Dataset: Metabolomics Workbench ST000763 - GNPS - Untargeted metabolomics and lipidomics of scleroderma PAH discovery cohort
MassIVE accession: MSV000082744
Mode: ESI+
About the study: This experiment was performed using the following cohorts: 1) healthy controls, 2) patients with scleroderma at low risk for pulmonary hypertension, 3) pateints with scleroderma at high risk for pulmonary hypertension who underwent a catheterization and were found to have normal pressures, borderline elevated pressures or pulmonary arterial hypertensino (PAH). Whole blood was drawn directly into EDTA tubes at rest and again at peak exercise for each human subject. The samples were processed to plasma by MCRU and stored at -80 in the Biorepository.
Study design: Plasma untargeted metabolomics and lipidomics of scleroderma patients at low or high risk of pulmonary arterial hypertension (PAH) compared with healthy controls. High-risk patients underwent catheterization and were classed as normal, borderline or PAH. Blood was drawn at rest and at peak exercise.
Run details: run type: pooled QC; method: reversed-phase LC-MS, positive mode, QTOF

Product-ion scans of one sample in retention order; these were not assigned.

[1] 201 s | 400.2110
88.0768 / 25.1, 88.1141 / 100.0, 219.1691 / 14.3, 297.1718 / 16.6, 300.1680 / 48.5, 339.9765 / 32.0, 365.2408 / 41.9, 365.3521 / 16.6, 382.3148 / 15.1, 383.2743 / 26.4

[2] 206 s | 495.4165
59.0625 / 19.9, 301.1383 / 6.2, 366.1839 / 2.7, 413.2675 / 53.7, 435.2290 / 3.7, 435.3671 / 3.7, 435.3835 / 2.2, 460.3913 / 2.3, 478.3998 / 6.5, 495.4109 / 100.0

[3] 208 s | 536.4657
100.1121 / 11.8, 153.0541 / 11.6, 419.3499 / 100.0, 437.3618 / 17.4, 439.3643 / 3.5, 460.3744 / 3.3, 476.3002 / 3.8, 501.4078 / 3.6, 519.4349 / 8.1, 536.4630 / 40.3

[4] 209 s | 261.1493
98.9747 / 100.0, 99.9803 / 30.6, 139.9998 / 29.5, 141.0010 / 34.8, 158.9941 / 23.5, 159.0303 / 41.3, 160.0390 / 22.5, 177.0576 / 20.5, 201.0581 / 14.8, 244.1565 / 14.3

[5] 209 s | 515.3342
231.1050 / 3.2, 336.3362 / 2.3, 354.3541 / 1.7, 389.2990 / 1.5, 453.3348 / 17.4, 455.3058 / 1.9, 471.3435 / 38.5, 480.3486 / 1.4, 480.3726 / 1.9, 515.3343 / 100.0

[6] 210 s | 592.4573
100.1126 / 19.8, 279.2336 / 5.4, 403.3667 / 1.6, 511.4414 / 2.4, 521.4269 / 1.9, 534.3511 / 4.2, 557.4358 / 3.1, 557.4604 / 8.4, 575.4661 / 12.9, 592.4566 / 100.0

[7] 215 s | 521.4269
59.0589 / 3.9, 59.0666 / 6.6, 100.1122 / 6.3, 184.0745 / 8.3, 363.2739 / 4.3, 438.2210 / 10.5, 503.3355 / 6.3, 504.3366 / 7.5, 504.4143 / 5.0, 521.4297 / 100.0

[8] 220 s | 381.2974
59.0633 / 2.2, 172.9414 / 7.2, 210.1258 / 1.7, 214.9871 / 3.7, 260.9559 / 4.8, 280.1160 / 2.7, 282.1713 / 3.0, 320.9804 / 1.8, 321.2083 / 6.2, 381.2956 / 100.0

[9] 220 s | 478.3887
88.0768 / 21.4, 88.1132 / 100.0, 391.2913 / 1.4, 419.3520 / 3.1, 442.3689 / 1.0, 460.3780 / 5.5, 460.4157 / 5.7, 461.3459 / 1.3

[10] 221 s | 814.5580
184.0725 / 12.8, 778.5342 / 0.5, 796.5458 / 19.6, 811.9329 / 0.6, 814.5551 / 100.0

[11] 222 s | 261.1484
98.9762 / 100.0, 99.9804 / 16.7, 140.0026 / 12.0, 141.0017 / 22.4, 159.0038 / 15.0, 159.0369 / 27.8, 160.0335 / 12.9, 201.0414 / 7.2, 201.0634 / 36.1, 244.1898 / 10.6

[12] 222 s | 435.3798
84.0822 / 3.0, 100.1090 / 6.4, 127.0862 / 7.2, 184.0725 / 3.3, 352.1549 / 8.7, 352.2035 / 11.1, 376.1939 / 2.7, 393.2516 / 3.5, 417.3809 / 13.0, 435.3762 / 100.0

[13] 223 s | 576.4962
100.1129 / 7.0, 279.2322 / 39.6, 417.3716 / 2.8, 447.3519 / 4.8, 461.3592 / 3.2, 489.4008 / 2.5, 523.4515 / 6.8, 541.4634 / 12.1, 559.4727 / 100.0, 576.4954 / 97.8

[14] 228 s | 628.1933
223.0629 / 26.2, 266.9985 / 20.7, 281.0509 / 20.7, 297.0822 / 9.1, 341.0168 / 18.9, 355.0692 / 95.3, 371.1007 / 100.0, 429.0877 / 16.9, 445.1186 / 30.6, 628.1927 / 65.1

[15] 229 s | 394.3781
59.0628 / 76.5, 88.1092 / 12.9, 149.0228 / 17.2, 150.0277 / 32.6, 151.0327 / 19.4, 152.0314 / 13.2, 195.1212 / 33.6, 295.2137 / 26.2, 377.3312 / 29.0, 394.3782 / 100.0

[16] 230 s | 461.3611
125.0589 / 2.7, 153.0551 / 14.8, 223.1379 / 2.4, 293.2099 / 2.8, 307.2209 / 2.8, 349.2451 / 6.8, 419.3491 / 25.2, 419.3699 / 4.9, 443.3716 / 6.0, 461.3600 / 100.0

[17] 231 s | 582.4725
88.0764 / 19.3, 88.1138 / 100.0, 100.1166 / 18.7, 302.2293 / 14.9, 477.3935 / 38.6, 522.2675 / 11.7, 528.4836 / 16.4, 529.4120 / 9.8, 546.4938 / 18.0, 547.5460 / 10.0

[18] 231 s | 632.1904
225.0610 / 10.5, 356.0699 / 10.8, 357.0674 / 39.9, 358.0675 / 19.9, 359.0653 / 25.8, 373.0988 / 46.0, 374.0961 / 20.3, 375.0966 / 28.8, 449.1151 / 13.9, 632.1864 / 100.0

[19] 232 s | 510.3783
88.1113 / 5.8, 100.1116 / 5.1, 153.0548 / 16.1, 184.0767 / 7.0, 417.3326 / 26.2, 433.3306 / 100.0, 459.3472 / 22.1, 475.4137 / 5.1, 493.3670 / 6.3, 510.3775 / 73.1

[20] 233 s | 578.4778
100.1133 / 30.6, 279.2315 / 17.4, 280.2370 / 21.7, 281.2382 / 14.8, 464.3839 / 12.2, 479.3901 / 12.1, 518.3483 / 15.0, 543.4846 / 19.5, 560.4750 / 38.1, 561.4777 / 100.0

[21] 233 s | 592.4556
100.1135 / 20.0, 279.2319 / 3.8, 403.3557 / 3.7, 459.3454 / 8.7, 493.3584 / 3.8, 539.4451 / 4.2, 557.4514 / 13.9, 574.4075 / 3.9, 575.4633 / 12.7, 592.4566 / 100.0

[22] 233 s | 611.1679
207.0334 / 20.3, 223.0635 / 39.9, 266.9998 / 32.9, 281.0507 / 20.3, 341.0236 / 21.4, 355.0696 / 97.8, 356.0689 / 17.1, 371.0959 / 100.0, 429.0962 / 39.2, 445.1182 / 25.5

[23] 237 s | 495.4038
139.0758 / 9.5, 217.0695 / 3.5, 347.3313 / 3.0, 381.3617 / 3.0, 413.2627 / 64.0, 417.3788 / 6.4, 421.3498 / 3.8, 445.3631 / 13.0, 459.3713 / 10.7, 477.3916 / 100.0

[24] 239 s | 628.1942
223.0623 / 22.9, 266.9992 / 16.9, 281.0507 / 22.4, 341.0183 / 18.7, 355.0680 / 95.3, 371.1010 / 100.0, 429.0815 / 10.7, 445.1163 / 17.8, 593.1478 / 12.1, 628.1890 / 82.9

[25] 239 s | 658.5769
83.0883 / 2.1, 100.1126 / 37.6, 317.1822 / 1.8, 318.1791 / 1.6, 595.3993 / 1.4, 596.5053 / 1.4, 597.4117 / 4.0, 598.4139 / 40.5, 641.4741 / 1.5, 658.5720 / 100.0

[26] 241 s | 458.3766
88.1144 / 15.3, 95.0899 / 10.6, 173.0446 / 14.3, 335.3183 / 29.9, 353.3312 / 35.8, 377.3251 / 10.6, 381.3027 / 10.6, 398.2982 / 32.6, 423.3735 / 25.2, 441.3540 / 100.0

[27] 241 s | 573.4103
59.0627 / 17.1, 121.1009 / 1.3, 229.1894 / 0.9, 295.2320 / 5.5, 446.4086 / 0.6, 529.2762 / 1.3, 556.4417 / 2.1, 571.6208 / 1.4, 573.4099 / 100.0

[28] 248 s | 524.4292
153.0556 / 5.8, 165.0920 / 8.8, 184.0748 / 7.8, 293.2206 / 5.6, 391.3195 / 5.8, 419.3511 / 24.2, 461.3620 / 22.9, 479.3700 / 100.0, 489.4228 / 6.5, 524.4306 / 27.0

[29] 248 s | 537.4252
59.0628 / 17.2, 152.0750 / 0.8, 161.0974 / 1.0, 375.2861 / 1.4, 461.3663 / 0.7, 477.3202 / 5.3, 479.3752 / 1.0, 504.1020 / 1.1, 520.1562 / 0.7, 537.4260 / 100.0

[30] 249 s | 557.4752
59.0651 / 17.8, 133.0867 / 22.9, 135.1153 / 15.4, 371.2262 / 25.5, 437.4283 / 31.2, 437.4437 / 57.4, 458.3760 / 14.2, 504.4489 / 14.9, 521.4655 / 22.7, 539.4542 / 100.0

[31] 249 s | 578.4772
100.1121 / 6.7, 321.2438 / 3.5, 391.3196 / 4.7, 419.3519 / 16.9, 461.3636 / 11.4, 479.3720 / 80.9, 525.4675 / 4.9, 543.4756 / 20.6, 561.4847 / 70.5, 578.4780 / 100.0

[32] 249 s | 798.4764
119.0855 / 1.8, 149.0224 / 5.5, 184.0715 / 10.7, 279.1568 / 3.2, 391.2841 / 25.1, 563.2999 / 1.6, 639.5052 / 2.2, 699.3775 / 7.7, 780.5555 / 10.9, 798.4770 / 100.0

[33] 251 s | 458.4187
88.0784 / 17.9, 88.1137 / 100.0, 100.1130 / 7.0, 359.1831 / 4.0, 377.3559 / 4.1, 398.3089 / 3.5, 405.3659 / 6.4, 423.3741 / 6.2, 440.3614 / 5.6, 441.3500 / 7.8

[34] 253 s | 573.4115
59.0635 / 12.2, 163.1536 / 1.3, 183.1494 / 1.4, 275.1967 / 1.3, 295.2240 / 2.4, 513.1880 / 2.4, 513.3095 / 4.2, 513.3472 / 1.8, 538.4204 / 2.5, 573.4123 / 100.0

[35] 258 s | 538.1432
190.9995 / 2.7, 207.0316 / 55.4, 223.0629 / 100.0, 281.0514 / 88.6, 297.0833 / 9.8, 299.0603 / 16.0, 415.0354 / 3.7, 503.1077 / 9.2, 521.1172 / 41.3, 538.1432 / 34.5

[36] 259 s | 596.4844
100.1113 / 15.5, 419.3513 / 30.7, 461.3592 / 8.1, 479.3708 / 5.9, 515.4855 / 7.2, 525.4617 / 10.0, 543.4763 / 14.7, 561.4865 / 40.9, 579.4905 / 20.1, 596.4868 / 100.0

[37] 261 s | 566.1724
88.1131 / 26.4, 323.3267 / 7.9, 379.3517 / 21.9, 381.3331 / 25.9, 421.3563 / 19.1, 421.3743 / 24.7, 449.3679 / 6.9, 467.3678 / 5.8, 479.3732 / 56.8, 566.1722 / 100.0

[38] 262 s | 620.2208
100.1131 / 38.7, 525.0069 / 7.8, 525.2236 / 28.2, 525.8915 / 10.8, 537.2702 / 12.4, 555.2635 / 11.1, 585.3165 / 13.5, 587.0231 / 14.5, 603.0695 / 14.7, 620.2230 / 100.0

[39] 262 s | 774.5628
184.0725 / 17.9, 185.0750 / 0.8, 756.5529 / 54.0, 774.5591 / 100.0

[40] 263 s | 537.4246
59.0635 / 15.5, 59.0780 / 3.3, 100.1138 / 4.0, 281.0502 / 3.3, 282.0568 / 3.2, 416.0320 / 1.7, 437.3555 / 2.3, 477.3068 / 6.0, 520.1465 / 3.1, 537.4244 / 100.0

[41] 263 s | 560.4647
100.1131 / 5.9, 149.0577 / 3.9, 177.0551 / 16.2, 179.0698 / 7.1, 217.1198 / 4.5, 415.3583 / 5.0, 425.3387 / 6.5, 443.3507 / 100.0, 461.3613 / 90.9, 560.4682 / 79.8

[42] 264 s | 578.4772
100.1131 / 4.6, 279.2325 / 3.8, 281.2423 / 2.9, 405.3734 / 2.6, 419.3550 / 4.7, 461.3612 / 2.3, 479.3727 / 27.2, 525.4641 / 8.8, 543.4757 / 22.7, 561.4861 / 100.0

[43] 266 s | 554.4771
88.1134 / 93.6, 100.1099 / 42.2, 171.0623 / 27.6, 360.3202 / 100.0, 379.3771 / 41.0, 381.3387 / 30.9, 421.3474 / 43.2, 494.2655 / 70.3, 501.4630 / 91.0, 519.4853 / 36.0

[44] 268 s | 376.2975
71.0872 / 1.9, 98.9746 / 2.2, 100.1108 / 9.9, 256.9583 / 1.8, 256.9645 / 3.6, 331.0034 / 4.6, 341.2166 / 3.1, 341.3053 / 3.1, 374.2632 / 4.3, 376.2932 / 100.0

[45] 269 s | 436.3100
149.0241 / 63.4, 153.0547 / 14.2, 167.0332 / 9.8, 279.1588 / 13.4, 338.2438 / 14.8, 374.2725 / 12.0, 376.2891 / 100.0, 380.2862 / 10.7, 391.2822 / 64.7, 418.3363 / 14.9

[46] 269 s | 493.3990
59.0635 / 38.2, 100.1131 / 13.9, 101.1180 / 8.0, 102.1290 / 21.0, 363.1573 / 10.1, 364.1736 / 33.7, 435.2617 / 11.0, 476.2931 / 14.5, 476.3094 / 43.8, 493.4004 / 100.0

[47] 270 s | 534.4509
83.0874 / 4.3, 100.1125 / 34.2, 323.2200 / 5.7, 351.2459 / 6.6, 365.2670 / 6.5, 417.3321 / 5.6, 427.0893 / 4.1, 435.3455 / 100.0, 439.1292 / 9.8, 534.4470 / 94.1

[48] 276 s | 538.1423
207.0318 / 30.9, 223.0628 / 53.5, 281.0498 / 100.0, 297.0829 / 14.6, 299.0599 / 10.0, 400.9806 / 17.6, 415.0357 / 12.1, 503.1042 / 32.0, 521.1177 / 90.7, 538.1439 / 47.9

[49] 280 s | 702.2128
223.0637 / 20.3, 266.9992 / 16.4, 281.0515 / 25.3, 341.0186 / 38.9, 355.0703 / 82.4, 371.1017 / 81.5, 429.0885 / 63.4, 445.1201 / 57.7, 667.1740 / 21.3, 702.2125 / 100.0

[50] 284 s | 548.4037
100.1105 / 1.4, 376.3921 / 19.3, 394.3997 / 10.8, 431.3598 / 4.7, 474.3679 / 4.9, 474.3955 / 1.0, 513.4274 / 1.0, 530.3958 / 5.3, 530.4124 / 2.1, 548.4056 / 100.0

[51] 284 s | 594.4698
83.0869 / 1.6, 100.1121 / 14.5, 147.1157 / 1.2, 175.1438 / 1.1, 396.1209 / 1.0, 397.3836 / 29.6, 429.3686 / 1.8, 559.4639 / 1.5, 577.4872 / 3.0, 594.4676 / 100.0

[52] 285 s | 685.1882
341.0121 / 100.0, 355.0797 / 28.5, 371.0952 / 75.2, 429.0856 / 66.5, 430.0890 / 47.0, 445.1098 / 39.9, 445.1177 / 45.2, 622.4194 / 37.7, 644.2908 / 86.3, 667.1926 / 29.3

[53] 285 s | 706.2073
357.0701 / 24.5, 358.0674 / 10.1, 359.0660 / 10.8, 373.0984 / 18.5, 431.0915 / 12.3, 433.0843 / 14.4, 447.1193 / 12.1, 449.1134 / 11.3, 671.1749 / 10.7, 706.2093 / 100.0

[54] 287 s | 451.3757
59.0632 / 39.7, 179.1081 / 49.8, 265.1863 / 37.1, 293.2186 / 42.9, 307.2331 / 33.3, 321.2386 / 57.2, 352.2035 / 38.5, 352.3447 / 59.9, 391.3221 / 100.0, 433.3987 / 67.2

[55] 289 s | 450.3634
59.0632 / 84.3, 60.0675 / 10.3, 100.1099 / 11.4, 149.0254 / 10.9, 149.0996 / 9.4, 151.0750 / 30.5, 177.0908 / 10.3, 351.3441 / 19.2, 391.2810 / 12.5, 415.3574 / 100.0

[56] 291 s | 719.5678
184.0724 / 39.6, 437.3096 / 1.0, 447.3321 / 2.1, 465.3438 / 26.6, 642.4831 / 0.7, 701.5550 / 5.8, 719.5659 / 100.0

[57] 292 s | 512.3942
327.2024 / 17.9, 373.3385 / 9.9, 375.3238 / 18.2, 391.3598 / 22.0, 407.3495 / 43.3, 419.3461 / 13.6, 435.3480 / 46.7, 449.3633 / 11.2, 495.3658 / 22.1, 512.4009 / 100.0

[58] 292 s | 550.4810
88.0770 / 4.6, 88.1127 / 43.8, 100.1113 / 3.3, 155.0696 / 3.3, 165.0871 / 2.1, 391.3337 / 1.5, 403.3494 / 2.9, 429.3556 / 1.6, 433.3665 / 8.8, 550.4816 / 100.0

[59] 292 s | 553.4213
59.0627 / 41.9, 419.3446 / 3.7, 536.4470 / 8.4, 553.4177 / 100.0

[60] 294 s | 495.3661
125.0600 / 7.9, 153.0544 / 22.2, 169.0487 / 3.5, 321.2443 / 2.1, 363.2956 / 3.5, 381.3347 / 2.0, 413.2673 / 9.2, 419.3529 / 100.0, 435.3457 / 1.6, 495.3672 / 69.3

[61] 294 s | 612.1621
207.0286 / 9.2, 223.0636 / 19.4, 267.0001 / 15.0, 281.0513 / 92.4, 297.0833 / 41.2, 299.0618 / 11.2, 355.0721 / 97.2, 371.1013 / 42.5, 595.1346 / 22.6, 612.1651 / 100.0

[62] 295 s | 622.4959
100.1132 / 14.2, 403.3508 / 6.6, 417.3818 / 6.4, 445.3719 / 58.3, 505.3939 / 41.6, 527.2164 / 31.2, 557.2719 / 8.6, 561.3368 / 7.5, 562.3514 / 38.4, 622.4958 / 100.0

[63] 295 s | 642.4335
105.0712 / 11.3, 129.0548 / 1.7, 385.2980 / 5.6, 505.3514 / 7.3, 519.3350 / 3.5, 607.4018 / 1.7, 625.4099 / 100.0, 642.4332 / 58.2

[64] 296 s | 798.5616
149.0243 / 0.9, 184.0731 / 12.2, 391.2832 / 4.9, 467.3690 / 0.8, 701.5782 / 1.4, 739.4764 / 1.0, 740.5406 / 0.6, 780.5541 / 16.5, 781.5203 / 1.2, 798.5602 / 100.0

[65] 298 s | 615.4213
533.3273 / 1.4, 553.3143 / 10.1, 615.4166 / 100.0

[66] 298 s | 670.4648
100.1106 / 4.9, 385.2889 / 5.8, 445.3633 / 15.5, 501.3555 / 8.8, 519.3683 / 13.4, 585.4723 / 7.1, 608.2898 / 4.8, 610.4726 / 7.2, 653.4113 / 11.2, 670.4651 / 100.0

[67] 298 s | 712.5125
59.0611 / 7.2, 88.0744 / 5.0, 100.1134 / 2.7, 250.1740 / 4.2, 712.5120 / 100.0

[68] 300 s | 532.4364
83.0874 / 2.4, 100.1131 / 37.8, 165.0879 / 3.2, 433.3291 / 2.4, 449.2159 / 2.7, 473.2617 / 2.3, 514.4253 / 6.5, 515.3553 / 1.5, 515.4230 / 3.4, 532.4341 / 100.0

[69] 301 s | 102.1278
57.0733 / 0.7, 58.0677 / 8.8, 59.9026 / 0.7, 60.0475 / 55.9, 60.0847 / 18.8, 61.0674 / 1.0, 72.0837 / 2.6, 74.0980 / 5.3, 102.1295 / 100.0

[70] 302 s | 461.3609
141.0539 / 10.8, 153.0536 / 27.4, 165.0902 / 9.5, 177.0903 / 30.0, 191.1430 / 10.2, 359.3037 / 15.7, 411.3538 / 13.2, 419.3522 / 100.0, 429.3712 / 90.1, 461.3598 / 34.0

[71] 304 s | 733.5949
184.0730 / 28.7, 657.5308 / 1.1, 675.5408 / 100.0, 733.5938 / 17.5

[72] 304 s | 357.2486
118.9188 / 7.9, 162.9463 / 20.4, 180.9556 / 5.2, 184.0712 / 2.3, 222.0167 / 3.2, 222.0253 / 2.9, 236.2359 / 12.7, 239.1485 / 2.3, 348.2450 / 35.1, 357.2476 / 100.0

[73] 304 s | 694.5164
280.2643 / 1.5, 448.7819 / 2.2, 474.4665 / 7.1, 492.4749 / 8.8, 579.5334 / 16.1, 654.4031 / 2.1, 654.4235 / 1.7, 664.9761 / 7.8, 692.2922 / 1.5, 694.5162 / 100.0

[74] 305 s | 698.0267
146.9837 / 3.1, 474.4717 / 2.5, 492.4780 / 1.8, 493.4849 / 1.6, 514.4591 / 69.6, 515.4611 / 19.6, 638.4509 / 100.0, 639.4543 / 33.0, 696.2886 / 1.3, 698.0225 / 11.1

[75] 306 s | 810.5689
184.0727 / 17.0, 550.4849 / 1.1, 697.5234 / 2.1, 698.5353 / 1.4, 750.4675 / 5.3, 752.5203 / 100.0, 792.5793 / 4.3

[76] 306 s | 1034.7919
514.4572 / 5.5, 638.4511 / 17.5, 697.5233 / 100.0, 698.5239 / 3.4, 1034.7892 / 54.4

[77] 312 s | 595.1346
223.0530 / 3.0, 267.0039 / 6.6, 280.1461 / 13.5, 281.0518 / 100.0, 297.0699 / 7.0, 297.0870 / 13.9, 299.0624 / 15.7, 355.0500 / 3.8, 355.0705 / 45.1, 595.1304 / 19.0

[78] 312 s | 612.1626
207.0311 / 12.9, 223.0629 / 26.6, 266.9989 / 6.7, 281.0515 / 100.0, 297.0816 / 58.9, 299.0612 / 7.4, 355.0699 / 68.9, 373.0798 / 6.2, 595.1362 / 24.3, 612.1591 / 60.4

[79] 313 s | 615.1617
281.0505 / 44.7, 282.0518 / 46.5, 283.0491 / 48.1, 284.0483 / 45.3, 298.0807 / 42.0, 299.0781 / 47.1, 357.0682 / 39.5, 358.0680 / 39.1, 598.1323 / 52.0, 615.1595 / 100.0

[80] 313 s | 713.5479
184.0733 / 37.1, 540.4728 / 4.3, 540.4910 / 3.5, 541.4739 / 5.5, 665.4724 / 9.2, 666.4788 / 3.0, 701.5569 / 13.3, 702.5638 / 27.1, 703.5623 / 15.6, 713.5467 / 100.0

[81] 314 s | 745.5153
184.0733 / 8.3, 185.0791 / 2.9, 449.2015 / 2.1, 642.4194 / 14.0, 687.5614 / 1.7, 701.5388 / 2.6, 701.5733 / 1.7, 713.4858 / 100.0, 727.5350 / 2.6, 745.5201 / 40.0

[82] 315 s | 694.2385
83.0901 / 3.5, 100.1135 / 33.0, 253.2694 / 1.4, 579.5323 / 66.1, 634.1707 / 2.2, 677.0849 / 4.5, 694.2382 / 100.0

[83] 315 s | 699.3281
101.1189 / 15.8, 184.0685 / 100.0, 516.4804 / 71.6, 595.1905 / 76.9, 639.1368 / 59.8, 639.1636 / 39.8

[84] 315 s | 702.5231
86.0975 / 2.4, 125.0003 / 6.0, 184.0730 / 100.0, 185.0761 / 39.0, 684.5513 / 10.7, 700.3154 / 4.1

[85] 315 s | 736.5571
184.0736 / 17.9, 595.4591 / 4.0, 611.2643 / 1.5, 618.1852 / 1.1, 676.3569 / 1.5, 678.5060 / 100.0, 736.5562 / 34.2

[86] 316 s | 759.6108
184.0730 / 24.7, 701.5581 / 100.0, 759.6047 / 21.6

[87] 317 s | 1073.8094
540.4741 / 5.1, 664.4648 / 15.3, 723.5386 / 100.0, 724.5383 / 3.3, 1073.8123 / 63.2

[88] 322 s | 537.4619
59.0633 / 70.7, 165.0946 / 4.4, 281.0574 / 11.6, 378.2251 / 9.0, 419.3678 / 4.7, 461.3851 / 14.9, 469.3700 / 7.5, 519.4720 / 7.9, 537.4550 / 14.3, 537.4691 / 100.0

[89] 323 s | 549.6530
59.0637 / 18.4, 83.0850 / 13.5, 100.1136 / 100.0, 101.1154 / 54.1, 102.1257 / 25.9, 103.0844 / 17.4, 118.1265 / 13.7, 430.3742 / 36.3, 431.3463 / 19.5, 549.6562 / 40.6

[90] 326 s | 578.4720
100.1129 / 48.5, 415.3686 / 24.2, 419.3437 / 26.0, 433.3719 / 89.7, 461.3553 / 71.6, 479.3738 / 73.7, 525.4584 / 40.7, 543.4798 / 76.0, 561.4818 / 43.9, 578.4708 / 100.0

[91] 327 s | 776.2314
281.0519 / 40.4, 297.0832 / 15.1, 341.0187 / 33.4, 355.0705 / 76.4, 371.1017 / 87.7, 429.0891 / 50.9, 445.1201 / 52.7, 503.1079 / 36.5, 741.1942 / 36.0, 776.2296 / 100.0

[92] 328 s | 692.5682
184.0733 / 23.9, 185.0761 / 10.3, 186.0787 / 6.9, 187.0795 / 1.3, 674.5712 / 0.6, 692.5656 / 100.0

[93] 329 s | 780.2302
184.0732 / 82.9, 283.0485 / 6.0, 357.0696 / 11.6, 371.1031 / 5.9, 372.1016 / 5.9, 373.1028 / 13.9, 431.0849 / 5.9, 447.1182 / 8.1, 745.1934 / 13.8, 780.2267 / 100.0

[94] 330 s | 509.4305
59.0631 / 28.5, 177.0893 / 3.9, 307.2161 / 5.4, 321.2479 / 3.2, 335.2549 / 3.3, 373.3006 / 4.0, 391.3299 / 3.4, 409.3375 / 4.5, 451.3711 / 17.2, 509.4318 / 100.0

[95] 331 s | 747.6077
124.9998 / 0.9, 184.0728 / 37.5, 465.3568 / 0.8, 491.3615 / 1.0, 671.5641 / 0.8, 689.5574 / 47.0, 729.5768 / 1.8, 741.5535 / 0.9, 742.5659 / 1.5, 747.6012 / 100.0

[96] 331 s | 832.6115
184.0741 / 39.4, 563.3488 / 6.1, 647.4424 / 12.5, 647.4680 / 4.7, 687.4784 / 18.9, 731.5431 / 11.3, 750.5515 / 5.9, 773.4581 / 4.6, 773.5014 / 5.8, 774.5610 / 100.0

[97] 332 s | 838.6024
184.0723 / 13.1, 753.5220 / 5.3, 755.5403 / 1.6, 780.5524 / 100.0, 838.5992 / 32.6

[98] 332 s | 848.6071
184.0718 / 31.9, 250.2512 / 23.4, 506.4922 / 100.0, 524.4987 / 23.7, 665.5084 / 35.4, 731.5562 / 20.6, 788.5026 / 48.0, 789.4991 / 96.1, 804.5480 / 69.2, 830.5983 / 96.1

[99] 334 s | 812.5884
184.0728 / 13.6, 627.5278 / 2.8, 752.5206 / 2.6, 754.5364 / 100.0, 794.6080 / 1.1, 812.5886 / 30.7

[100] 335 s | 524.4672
55.0572 / 0.7, 55.0664 / 0.7, 83.0856 / 4.1, 100.1134 / 42.5, 104.1040 / 3.3, 184.0727 / 5.3, 425.3607 / 3.8, 489.4628 / 2.9, 507.4804 / 1.5, 524.4677 / 100.0
